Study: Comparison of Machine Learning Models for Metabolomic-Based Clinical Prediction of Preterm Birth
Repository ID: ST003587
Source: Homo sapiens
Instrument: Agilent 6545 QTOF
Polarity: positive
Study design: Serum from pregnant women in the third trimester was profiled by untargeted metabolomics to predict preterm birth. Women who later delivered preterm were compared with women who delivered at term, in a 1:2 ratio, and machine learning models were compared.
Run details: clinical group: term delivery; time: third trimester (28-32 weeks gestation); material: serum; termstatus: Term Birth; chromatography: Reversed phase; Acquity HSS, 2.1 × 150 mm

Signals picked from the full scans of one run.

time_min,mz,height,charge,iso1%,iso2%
4.54,986.573,1.3e3,-,-,-
4.54,530.824,1.3e3,2,67,-
4.54,731.409,7.9e2,-,-,-
4.54,542.316,6.6e2,-,-,-
4.55,552.806,1.5e3,2,74,-
4.55,191.029,1.1e3,-,-,-
4.55,857.487,9.1e2,1,60,-
4.55,777.448,6.4e2,1,53,-
4.55,890.502,5.5e2,1,59,-
4.55,561.306,5.3e2,-,-,-
4.55,192.100,2.4e3,-,-,-
4.55,608.340,2.0e3,2,45,-
4.55,514.306,1.7e3,1,22,-
4.55,562.313,8.6e2,-,-,-
4.56,101.060,6.8e2,-,-,-
4.56,495.240,6.6e2,-,-,-
4.56,538.821,6.3e2,2,73,-
4.56,616.342,5.7e2,-,-,-
4.56,289.158,5.7e2,-,-,-
4.56,565.282,5.7e2,-,-,-
4.56,549.809,5.6e2,-,-,-
4.56,985.570,2.5e3,-,-,-
4.56,166.086,2.1e3,-,-,-
4.56,269.099,1.3e3,-,-,-
4.56,541.815,1.0e3,1,31,-
4.56,170.118,7.7e2,-,-,-
4.57,210.110,2.0e3,-,-,-
4.57,959.555,1.2e3,1,51,-
4.57,111.080,1.1e3,-,-,-
4.57,617.345,1.1e3,2,64,-
4.57,230.139,1.0e3,-,-,-
4.57,313.664,9.9e2,-,-,-
4.57,560.805,6.8e2,-,-,-
4.57,597.851,5.7e2,-,-,-
4.58,248.126,4.1e3,1,13,-
4.58,294.691,1.2e3,2,43,-
4.58,226.144,7.8e2,-,-,-
4.58,386.204,4.1e3,1,21,-
4.58,253.141,1.7e3,-,-,-
4.59,476.268,5.2e2,-,-,-
4.59,224.127,1.5e3,-,-,-
4.59,567.327,1.4e3,-,-,-
4.59,153.091,7.6e2,-,-,-
4.59,605.342,5.6e2,2,61,-
4.60,586.358,1.0e3,2,64,-
4.60,125.096,7.3e2,-,-,-
4.60,283.164,6.4e2,-,-,-
4.60,213.073,5.7e2,-,-,-
4.60,358.209,2.1e3,1,25,-
4.60,196.096,9.5e2,-,-,-
4.61,347.166,1.1e3,-,-,-
4.61,217.143,1.0e3,-,-,-
4.61,199.131,2.1e3,-,-,-
4.61,520.331,1.6e3,1,25,-
4.61,212.071,7.7e2,-,-,-
4.62,237.160,1.4e3,-,-,-
4.62,209.078,3.2e3,-,-,-
4.62,402.235,2.0e3,1,23,-
4.63,239.070,3.5e3,1,11,-
4.63,143.060,9.1e2,-,-,-
4.64,174.092,4.2e3,2,16,-
4.64,104.043,1.3e3,-,-,-
4.64,118.051,7.7e2,-,-,-
4.64,150.089,4.0e3,1,9,-
4.64,86.060,2.8e3,-,-,-
4.64,58.065,2.0e3,-,-,-
4.64,211.142,2.0e3,-,-,-
4.64,138.062,2.0e3,-,-,-
4.64,265.104,1.9e3,-,-,-
4.64,193.076,1.8e3,-,-,-
4.64,337.211,1.1e3,-,-,-
4.64,251.146,9.2e2,-,-,-
4.64,245.086,7.8e2,-,-,-
4.64,106.041,5.7e2,-,-,-
4.65,451.250,7.5e2,-,-,-
4.65,842.476,5.7e2,-,-,-
4.65,135.080,8.5e2,-,-,-
4.65,252.159,5.5e2,-,-,-
4.66,139.075,1.9e3,-,-,-
4.66,97.065,1.2e3,-,-,-
4.66,241.141,7.4e2,-,-,-
4.66,349.210,5.5e2,-,-,-
4.67,469.277,1.2e3,1,32,-
4.67,641.892,9.7e2,2,75,-
4.67,234.122,7.0e2,-,-,-
4.67,263.125,5.6e2,-,-,-
4.67,192.102,1.8e3,-,-,-
4.67,137.096,1.1e3,-,-,-
4.67,307.100,9.7e2,-,-,-
4.67,129.090,8.4e2,-,-,-
4.68,205.044,7.8e2,-,-,-
4.69,183.063,2.0e3,-,-,-
4.69,385.242,1.2e3,-,-,-
4.69,120.531,7.2e2,-,-,-
4.69,622.355,8.2e2,-,-,-
4.69,931.546,6.5e2,-,-,-
4.69,539.268,6.4e2,-,-,-
4.69,212.098,5.7e2,-,-,-
4.70,225.110,3.9e3,1,10,-
4.70,233.114,2.0e3,-,-,-
4.70,728.413,1.2e3,-,-,-
4.70,672.879,9.7e2,2,80,-
4.70,699.441,1.8e3,1,42,-
4.70,286.237,1.8e3,-,-,-
4.70,663.874,1.0e3,2,101,-
4.70,400.220,5.9e2,-,-,-
4.70,652.883,5.8e2,2,107,-
4.71,350.225,1.5e3,2,40,-
4.71,229.107,3.3e3,1,12,-
4.71,217.143,1.9e3,-,-,-
4.71,261.157,1.8e3,1,24,-
4.71,719.408,1.8e3,2,57,-
4.71,289.102,1.1e3,-,-,-
4.71,163.549,1.1e3,-,-,-
4.71,369.198,6.8e2,-,-,-
4.71,671.875,5.8e2,-,-,-
4.71,109.064,5.3e2,-,-,-
4.72,283.151,1.4e3,-,-,-
4.72,143.117,1.4e3,-,-,-
4.72,250.144,1.1e3,-,-,-
4.72,143.036,6.7e2,-,-,-
4.72,283.007,6.4e2,-,-,-
4.72,112.533,5.3e2,-,-,-
4.72,471.736,2.4e3,2,56,-
4.72,169.086,2.0e3,-,-,-
4.72,728.915,1.0e3,-,-,-
4.72,697.425,7.5e2,2,90,-
4.72,531.801,6.0e2,-,-,-
4.74,335.136,1.8e3,1,22,-
4.74,211.131,1.6e3,-,-,-
4.74,783.947,1.3e3,2,80,-
4.74,775.444,1.3e3,-,-,-
4.74,223.111,1.2e3,-,-,-
4.74,564.356,9.8e2,1,44,-
4.74,727.410,8.0e2,2,68,-
4.74,594.354,7.2e2,-,-,-
4.74,103.054,6.8e2,-,-,-
4.74,750.426,6.5e2,2,63,-
4.74,698.418,6.2e2,-,-,-
4.74,238.180,2.0e3,-,-,-
4.74,265.121,1.1e3,-,-,-
4.74,283.114,1.0e3,-,-,-
4.74,587.337,7.1e2,1,42,-
4.74,726.415,6.1e2,-,-,-
4.75,194.115,2.4e3,-,-,-
4.75,708.918,5.3e2,-,-,-
4.75,729.417,5.3e2,-,-,-
4.75,783.445,6.9e2,-,-,-
4.75,172.133,6.8e2,-,-,-
4.75,638.383,5.5e2,-,-,-
4.76,774.943,1.1e3,-,-,-
4.76,216.100,9.6e2,-,-,-
4.76,156.138,6.2e2,-,-,-
4.76,791.457,5.3e2,-,-,-
4.76,279.096,1.1e3,-,-,-
4.76,921.428,8.6e2,-,-,-
4.76,608.756,7.6e2,2,56,-
4.77,677.398,3.5e3,1,39,-
4.77,168.138,2.5e3,1,10,-
4.77,452.736,1.0e3,2,56,-
4.77,597.765,8.1e2,2,62,-
4.77,461.218,6.9e2,-,-,-
4.77,406.261,7.4e2,-,-,-
4.77,289.160,6.7e2,-,-,-
4.77,323.094,5.9e2,-,-,-
4.77,806.460,5.7e2,-,-,-
4.78,830.477,1.4e3,-,-,-
4.78,839.982,9.6e2,-,-,-
4.78,329.156,9.6e2,-,-,-
4.78,810.506,6.8e2,-,-,-
4.78,790.458,5.8e2,2,92,-
4.78,363.478,5.5e2,3,61,-
4.78,253.140,3.6e3,1,10,-
4.78,218.115,1.4e3,-,-,-
4.78,592.345,1.3e3,1,37,-
4.78,525.739,9.7e2,2,56,-
4.78,838.479,7.6e2,-,-,-
4.78,775.946,6.3e2,-,-,-
4.78,231.099,6.3e2,-,-,-
4.78,861.996,6.0e2,-,-,-
4.79,736.442,2.4e3,1,26,-
4.79,782.944,7.2e2,-,-,-
4.79,733.424,7.1e2,1,73,-
4.79,554.250,7.0e2,2,50,-
4.79,427.741,6.6e2,2,54,-
4.80,209.115,3.9e3,1,11,-
4.80,830.978,1.0e3,2,86,-
4.80,234.148,8.1e2,-,-,-
4.80,416.750,6.8e2,2,67,-
4.80,643.371,5.4e2,-,-,-
4.80,126.091,4.2e3,-,-,-
4.80,405.759,1.4e3,-,-,-
4.80,839.481,1.4e3,1,50,-
4.80,121.088,1.4e3,-,-,-
4.80,391.192,1.0e3,-,-,-
4.80,838.978,6.5e2,-,-,-
4.80,781.950,6.1e2,-,-,-
4.80,261.070,5.8e2,-,-,-
4.80,126.592,5.7e2,-,-,-
4.81,414.235,1.1e3,-,-,-
